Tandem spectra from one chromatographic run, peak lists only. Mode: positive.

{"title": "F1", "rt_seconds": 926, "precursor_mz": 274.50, "ms2": [[149.023, 1.00], [256.299, 0.18], [150.026, 0.11], [205.086, 0.09], [57.069, 0.04], [121.027, 0.04], [257.306, 0.04], [201.046, 0.04]]}

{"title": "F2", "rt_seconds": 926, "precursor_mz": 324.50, "ms2": [[279.231, 1.00], [312.327, 0.66], [314.341, 0.63], [307.248, 0.45], [174.993, 0.28], [295.225, 0.27], [98.984, 0.27], [280.242, 0.27], [277.217, 0.25], [112.896, 0.22], [59.049, 0.19], [318.282, 0.19], [321.134, 0.18], [253.001, 0.17], [251.001, 0.17], [315.348, 0.16], [297.240, 0.16], [313.202, 0.16]]}

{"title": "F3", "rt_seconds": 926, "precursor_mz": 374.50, "ms2": [[358.295, 1.00], [268.264, 0.51], [302.188, 0.48], [353.206, 0.38], [351.194, 0.35], [293.191, 0.30], [149.023, 0.28], [292.204, 0.24], [359.297, 0.24], [275.177, 0.18], [209.132, 0.18], [354.224, 0.15], [85.029, 0.15], [355.074, 0.13], [119.050, 0.13], [371.327, 0.13], [269.267, 0.13], [105.071, 0.11]]}

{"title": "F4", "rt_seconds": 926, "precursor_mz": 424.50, "ms2": [[414.217, 1.00], [415.220, 0.34], [409.165, 0.29], [376.263, 0.24], [416.214, 0.16], [267.126, 0.14], [409.291, 0.12], [421.318, 0.09], [410.164, 0.09], [415.320, 0.08], [119.050, 0.07], [411.281, 0.07], [387.182, 0.06], [407.208, 0.06], [410.283, 0.06], [417.216, 0.05], [411.162, 0.05], [422.326, 0.05]]}

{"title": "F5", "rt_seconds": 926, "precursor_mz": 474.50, "ms2": [[429.300, 1.00], [341.019, 0.59], [184.072, 0.56], [468.316, 0.48], [445.125, 0.48], [429.093, 0.37], [464.280, 0.36], [430.300, 0.23], [446.120, 0.21], [469.310, 0.20], [430.092, 0.20], [465.310, 0.20], [471.287, 0.20], [221.086, 0.18], [147.066, 0.17], [453.202, 0.17], [369.125, 0.16], [342.023, 0.16]]}

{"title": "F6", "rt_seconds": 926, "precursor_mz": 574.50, "ms2": [[569.202, 1.00], [567.167, 0.69], [464.282, 0.69], [553.267, 0.52], [571.315, 0.45], [551.211, 0.43], [551.312, 0.37], [556.416, 0.36], [564.354, 0.35], [559.319, 0.35], [563.342, 0.34], [570.205, 0.33], [552.219, 0.33], [554.316, 0.29], [565.272, 0.29], [568.174, 0.28], [365.305, 0.28], [558.325, 0.27]]}

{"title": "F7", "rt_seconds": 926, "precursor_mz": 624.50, "ms2": [[610.183, 1.00], [611.185, 0.85], [355.069, 0.64], [612.183, 0.52], [616.465, 0.49], [298.278, 0.37], [615.319, 0.30], [613.376, 0.29], [356.074, 0.28], [280.266, 0.22], [613.187, 0.22], [221.086, 0.22], [601.323, 0.21], [621.211, 0.21], [377.305, 0.19], [617.326, 0.18], [617.459, 0.17], [619.382, 0.17]]}

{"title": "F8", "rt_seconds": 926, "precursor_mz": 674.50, "ms2": [[280.264, 1.00], [298.275, 0.81], [651.379, 0.44], [429.093, 0.32], [281.268, 0.27], [657.344, 0.22], [341.022, 0.18], [651.280, 0.18], [654.381, 0.18], [299.276, 0.16], [376.263, 0.15], [425.134, 0.15], [669.389, 0.14], [667.366, 0.14], [672.352, 0.13], [658.310, 0.13], [664.415, 0.13], [351.188, 0.12]]}

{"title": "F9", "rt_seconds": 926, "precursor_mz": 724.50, "ms2": [[722.436, 1.00], [409.164, 0.98], [703.162, 0.81], [711.334, 0.67], [425.138, 0.66], [715.363, 0.66], [709.357, 0.65], [720.379, 0.64], [706.330, 0.61], [714.407, 0.54], [719.387, 0.52], [701.549, 0.51], [715.447, 0.48], [708.439, 0.48], [705.368, 0.48], [704.488, 0.47], [717.363, 0.46], [708.399, 0.46]]}

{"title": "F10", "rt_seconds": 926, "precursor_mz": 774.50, "ms2": [[414.209, 1.00], [765.350, 0.31], [770.321, 0.31], [758.225, 0.28], [398.240, 0.26], [769.303, 0.23], [755.412, 0.22], [415.213, 0.20], [759.212, 0.19], [771.446, 0.18], [757.403, 0.17], [760.221, 0.17], [409.162, 0.15], [758.357, 0.13], [770.503, 0.13], [753.310, 0.12], [764.359, 0.12], [761.467, 0.12]]}

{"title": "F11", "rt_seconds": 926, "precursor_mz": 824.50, "ms2": [[425.134, 1.00], [820.411, 0.84], [819.320, 0.78], [808.352, 0.77], [807.403, 0.73], [805.340, 0.72], [810.397, 0.65], [811.407, 0.65], [814.427, 0.60], [817.359, 0.55], [810.851, 0.55], [816.437, 0.52], [810.508, 0.52], [547.214, 0.51], [816.564, 0.47], [817.870, 0.47], [112.895, 0.45], [529.218, 0.42]]}

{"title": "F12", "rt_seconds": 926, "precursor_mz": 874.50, "ms2": [[853.491, 1.00], [416.214, 0.86], [120.080, 0.81], [862.548, 0.80], [858.520, 0.74], [702.331, 0.74], [862.444, 0.72], [739.368, 0.72], [853.285, 0.72], [868.477, 0.67], [860.572, 0.64], [857.602, 0.62], [858.218, 0.61], [681.357, 0.59], [859.314, 0.57], [865.504, 0.57], [856.464, 0.54], [775.442, 0.53]]}

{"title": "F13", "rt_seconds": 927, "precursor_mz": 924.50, "ms2": [[416.209, 1.00], [919.474, 0.94], [910.435, 0.84], [906.617, 0.83], [911.871, 0.77], [120.080, 0.76], [909.468, 0.71], [920.475, 0.69], [917.031, 0.69], [914.545, 0.69], [912.323, 0.59], [916.515, 0.59], [907.463, 0.59], [912.422, 0.57], [702.372, 0.56], [694.363, 0.56], [915.456, 0.54], [922.014, 0.54]]}

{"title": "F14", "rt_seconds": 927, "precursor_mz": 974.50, "ms2": [[972.698, 1.00], [969.588, 0.76], [416.221, 0.63], [965.467, 0.58], [961.533, 0.58], [956.573, 0.54], [954.242, 0.54], [968.750, 0.51], [120.081, 0.48], [740.308, 0.45], [960.143, 0.44], [964.460, 0.44], [815.440, 0.44], [971.603, 0.42], [969.475, 0.41], [816.423, 0.41], [966.448, 0.41], [957.500, 0.41]]}

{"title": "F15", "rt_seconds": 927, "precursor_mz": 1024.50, "ms2": [[416.210, 1.00], [1017.613, 0.81], [1016.538, 0.63], [1022.929, 0.60], [1010.527, 0.58], [1021.681, 0.54], [1020.002, 0.51], [1001.149, 0.50], [1018.836, 0.49], [1010.625, 0.49], [1010.083, 0.47], [1005.683, 0.47], [1019.368, 0.46], [1011.638, 0.46], [288.153, 0.45], [684.313, 0.44], [1005.423, 0.44], [702.342, 0.42]]}

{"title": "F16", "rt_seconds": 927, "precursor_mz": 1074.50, "ms2": [[416.215, 1.00], [1068.668, 0.63], [1065.537, 0.63], [1064.960, 0.63], [1058.076, 0.62], [1070.367, 0.59], [1053.229, 0.56], [120.082, 0.54], [1065.605, 0.51], [1052.435, 0.48], [1065.209, 0.46], [1062.660, 0.46], [1069.460, 0.44], [1068.104, 0.42], [1064.830, 0.42], [1060.429, 0.42], [288.156, 0.39], [136.074, 0.38]]}

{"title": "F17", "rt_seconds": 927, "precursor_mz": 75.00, "ms2": [[59.050, 1.00], [69.045, 0.29], [56.047, 0.23], [61.040, 0.21], [70.064, 0.15], [72.082, 0.12], [58.067, 0.07], [60.046, 0.07], [60.080, 0.06], [53.004, 0.06], [51.024, 0.06], [73.067, 0.06], [55.053, 0.06], [54.004, 0.05], [53.038, 0.05], [58.874, 0.04]]}

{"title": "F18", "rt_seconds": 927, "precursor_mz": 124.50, "ms2": [[118.086, 1.00], [58.066, 0.79], [59.050, 0.35], [73.065, 0.27], [72.081, 0.23], [65.039, 0.22], [108.084, 0.18], [117.071, 0.17], [59.073, 0.16], [121.032, 0.15], [122.100, 0.15], [109.011, 0.14], [114.092, 0.13], [107.075, 0.13], [77.042, 0.11], [70.065, 0.11], [119.087, 0.10], [93.057, 0.09]]}

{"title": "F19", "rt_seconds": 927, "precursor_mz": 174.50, "ms2": [[158.155, 1.00], [149.023, 0.78], [163.039, 0.52], [135.046, 0.44], [73.065, 0.29], [162.110, 0.28], [135.107, 0.26], [170.097, 0.24], [77.040, 0.22], [152.147, 0.21], [115.053, 0.20], [105.070, 0.18], [164.144, 0.18], [133.069, 0.17], [69.070, 0.17], [157.093, 0.16], [159.077, 0.16], [172.110, 0.16]]}

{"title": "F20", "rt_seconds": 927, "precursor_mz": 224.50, "ms2": [[214.254, 1.00], [149.025, 0.87], [205.161, 0.82], [159.067, 0.34], [220.185, 0.32], [165.056, 0.26], [93.072, 0.25], [73.065, 0.23], [219.180, 0.21], [206.164, 0.20], [217.108, 0.20], [91.055, 0.19], [215.259, 0.19], [135.119, 0.19], [145.103, 0.18], [57.071, 0.16], [129.072, 0.15], [214.090, 0.15]]}

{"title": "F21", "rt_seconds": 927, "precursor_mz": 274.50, "ms2": [[149.022, 1.00], [256.302, 0.21], [150.026, 0.08], [205.085, 0.07], [250.253, 0.05]]}

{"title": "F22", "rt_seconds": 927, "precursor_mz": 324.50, "ms2": [[279.230, 1.00], [314.342, 0.76], [312.326, 0.69], [307.247, 0.63], [98.984, 0.37], [277.216, 0.32], [297.238, 0.28], [59.049, 0.28], [280.235, 0.27], [301.146, 0.24], [174.991, 0.22], [112.895, 0.22], [295.228, 0.22], [313.333, 0.21], [320.256, 0.21], [315.347, 0.20], [95.084, 0.19], [317.113, 0.19]]}

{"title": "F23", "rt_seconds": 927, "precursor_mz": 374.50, "ms2": [[358.298, 1.00], [268.266, 0.57], [302.187, 0.46], [293.188, 0.40], [353.212, 0.38], [351.194, 0.38], [292.203, 0.26], [359.298, 0.24], [209.129, 0.22], [149.025, 0.20], [275.176, 0.15], [85.029, 0.15], [354.222, 0.13], [105.070, 0.13], [299.223, 0.12], [269.268, 0.12], [303.190, 0.12], [119.050, 0.11]]}

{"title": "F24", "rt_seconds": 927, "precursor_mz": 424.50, "ms2": [[414.218, 1.00], [415.221, 0.31], [409.166, 0.24], [376.261, 0.18], [416.216, 0.17], [409.281, 0.09], [267.122, 0.07], [415.324, 0.07], [410.163, 0.06], [421.322, 0.06], [377.267, 0.06], [119.051, 0.05], [387.182, 0.05], [417.225, 0.05], [411.280, 0.04]]}

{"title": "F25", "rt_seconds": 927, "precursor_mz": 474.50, "ms2": [[429.300, 1.00], [468.310, 0.66], [445.124, 0.61], [341.020, 0.61], [184.073, 0.55], [464.280, 0.49], [429.086, 0.45], [469.302, 0.33], [430.303, 0.31], [446.123, 0.28], [471.283, 0.28], [453.217, 0.25], [342.018, 0.23], [447.121, 0.23], [147.067, 0.21], [299.136, 0.20], [221.083, 0.20], [465.284, 0.19]]}

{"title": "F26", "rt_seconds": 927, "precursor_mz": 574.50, "ms2": [[464.284, 1.00], [569.203, 0.78], [553.284, 0.78], [567.168, 0.70], [561.312, 0.56], [563.339, 0.43], [556.425, 0.43], [570.212, 0.39], [564.342, 0.36], [566.234, 0.34], [552.327, 0.32], [567.302, 0.30], [555.285, 0.29], [568.173, 0.29], [557.277, 0.28], [551.198, 0.26], [554.269, 0.26], [280.267, 0.24]]}

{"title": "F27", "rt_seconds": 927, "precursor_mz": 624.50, "ms2": [[610.186, 1.00], [611.182, 0.75], [612.186, 0.65], [355.069, 0.62], [616.462, 0.45], [613.193, 0.24], [356.074, 0.20], [615.322, 0.19], [298.272, 0.18], [281.053, 0.18], [280.263, 0.18], [357.072, 0.17], [617.471, 0.15], [615.437, 0.14], [621.417, 0.14], [606.378, 0.14], [221.086, 0.13], [613.336, 0.12]]}

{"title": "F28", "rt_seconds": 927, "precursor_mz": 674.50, "ms2": [[280.263, 1.00], [298.272, 0.77], [651.360, 0.58], [429.091, 0.36], [659.368, 0.32], [281.266, 0.31], [653.396, 0.26], [657.367, 0.23], [341.019, 0.22], [299.277, 0.21], [655.331, 0.20], [670.375, 0.20], [667.342, 0.18], [651.262, 0.16], [430.083, 0.16], [660.477, 0.16], [661.396, 0.15], [665.258, 0.15]]}

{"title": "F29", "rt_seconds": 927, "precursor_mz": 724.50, "ms2": [[409.162, 1.00], [705.377, 0.91], [715.352, 0.83], [701.353, 0.78], [398.238, 0.70], [719.370, 0.70], [708.430, 0.62], [706.418, 0.60], [710.458, 0.58], [722.417, 0.55], [718.491, 0.55], [425.137, 0.54], [712.358, 0.53], [298.271, 0.51], [707.345, 0.49], [701.556, 0.49], [351.188, 0.49], [713.349, 0.48]]}

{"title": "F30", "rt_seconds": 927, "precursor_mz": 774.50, "ms2": [[414.215, 1.00], [398.239, 0.29], [415.218, 0.23], [769.308, 0.21], [758.214, 0.19], [409.157, 0.19], [752.313, 0.16], [376.261, 0.15], [764.339, 0.13], [772.389, 0.12], [729.309, 0.12], [763.396, 0.11], [768.500, 0.11], [769.483, 0.10], [772.565, 0.10], [759.228, 0.10], [759.457, 0.10], [764.224, 0.10]]}

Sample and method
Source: Homo sapiens
Instrument: TripleTOF 5600+
Run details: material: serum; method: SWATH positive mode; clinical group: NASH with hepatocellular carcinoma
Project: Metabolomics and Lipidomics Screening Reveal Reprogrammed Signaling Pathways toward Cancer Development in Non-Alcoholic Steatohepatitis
